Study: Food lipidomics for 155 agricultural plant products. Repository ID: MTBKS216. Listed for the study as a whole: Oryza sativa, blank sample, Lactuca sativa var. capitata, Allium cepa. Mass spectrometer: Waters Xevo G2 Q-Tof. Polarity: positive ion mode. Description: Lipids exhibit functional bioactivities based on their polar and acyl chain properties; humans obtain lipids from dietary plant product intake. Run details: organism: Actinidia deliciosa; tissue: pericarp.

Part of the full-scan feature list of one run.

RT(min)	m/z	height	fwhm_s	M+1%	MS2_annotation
5.84	859.637	1.8e3	6	67
5.85	830.676	1.5e3	5	-
5.86	959.622	4.1e3	5	64
5.86	684.645	2.8e3	5	45
5.86	885.561	1.1e3	4	-
5.89	518.301	2.4e3	4	-
5.90	519.295	8.1e3	4	33
5.90	517.294	7.7e3	4	-
5.90	759.215	1.2e3	6	-
5.90	760.222	1.2e3	4	-
5.90	887.554	1.1e3	3	-
5.91	529.461	1.6e3	5	-
5.91	855.698	2.5e3	3	-
5.92	1002.758	1.4e3	4	66
5.93	1046.785	2.3e3	5	-
5.94	696.648	6.8e3	4	40
5.94	666.640	3.3e3	5	49
5.94	798.636	2.7e3	6	64
5.95	667.636	1.7e3	5	29
5.96	1047.784	1.4e3	7	56
5.96	856.699	3.9e4	5	66	*OCC1OC(OC2CCC3(C)C(=CCC4C3CCC3(C)C(C(C)CCC(CC)C(C)C)CCC43)C2)C(O)C(O)C1O with * = one 18:2 acyl chain, C53H90O7 [M+NH4]+
5.96	397.387	1.2e3	5	-
5.97	861.658	2.4e3	6	51
5.99	559.470	2.9e3	3	31
6.00	886.719	2.5e3	5	-
6.00	840.658	1.2e3	4	-
6.05	578.548	2.3e3	5	-
6.05	391.280	1.3e3	15	-
6.05	828.656	1.2e3	7	44
6.07	519.474	2.5e4	6	44
6.07	830.682	1.9e4	6	65	C51H92NO7+
6.11	871.567	4.8e5	7	60
6.15	1022.780	1.1e4	6	60
6.15	871.722	1.2e3	8	-
6.17	401.288	2.4e3	8	-
6.19	832.696	4.5e4	7	59	Sitoindoside I, C51H90O7 [M+NH4]+
6.19	710.659	9.6e3	6	58
6.19	397.381	6.6e3	7	-
6.21	1048.797	5.4e3	7	74
6.21	837.658	1.4e3	10	-
6.24	858.712	2.3e4	6	59	C53H96NO7+
6.24	900.753	1.5e3	5	82
6.26	864.669	1.1e3	8	-
6.32	553.436	1.1e3	9	-
6.40	832.246	1.4e3	4	-
6.41	1024.802	2.3e3	4	79
6.44	391.286	1.2e3	33	-
6.44	694.672	1.2e3	4	50
6.45	557.490	1.6e3	5	52
6.45	170.131	1.2e3	3	-
6.48	553.437	1.6e3	11	-
6.51	863.668	1.2e3	3	53
6.52	858.713	4.5e3	4	56
6.56	1050.811	2.5e3	4	66
6.58	547.506	4.5e3	4	38
6.61	782.642	3.0e3	5	54
6.62	783.637	1.3e3	2	-
6.63	865.687	2.0e3	5	88
6.64	860.729	1.0e4	5	61
6.65	397.381	1.3e3	6	-
6.70	886.742	1.1e3	2	-
6.70	873.585	1.1e3	2	-
6.72	391.282	1.3e3	17	-
6.77	170.129	1.1e3	5	-
6.80	391.283	1.2e3	4	31
6.87	906.260	1.2e3	3	82
6.88	391.281	1.4e3	4	-
6.91	169.133	1.1e3	15	-
6.92	872.556	1.3e3	3	-
6.94	391.283	1.4e3	11	-
6.95	888.705	3.8e3	4	58
6.96	673.590	2.5e3	7	58
6.98	848.290	1.1e3	2	40
6.98	674.595	1.4e3	6	-
6.98	395.369	1.1e3	8	26
6.99	749.643	1.3e3	3	-
6.99	397.383	1.2e3	6	36
7.01	674.608	1.1e3	2	-
7.08	888.753	1.5e3	5	-
7.08	169.134	1.2e3	4	-
7.09	901.526	2.0e3	5	-
7.09	888.765	1.3e3	4	72
7.11	853.677	4.1e3	3	-
7.11	854.688	4.0e3	4	48
7.11	795.626	3.8e3	4	45
7.11	197.080	2.1e3	5	-
7.11	840.684	1.1e3	7	-
7.12	812.652	1.6e4	5	65
7.12	903.526	1.8e3	5	-
7.13	801.670	2.6e3	6	47
7.13	859.537	1.4e3	5	45
7.15	818.701	2.7e3	4	49
7.15	768.662	2.2e3	5	56
7.17	890.720	2.0e5	5	62
7.17	1020.824	1.9e3	5	57
7.17	981.595	1.1e3	7	-
7.19	932.760	1.7e4	7	53
7.19	931.749	1.5e4	6	-
7.19	918.752	5.7e3	7	61
7.19	895.680	4.7e3	6	65
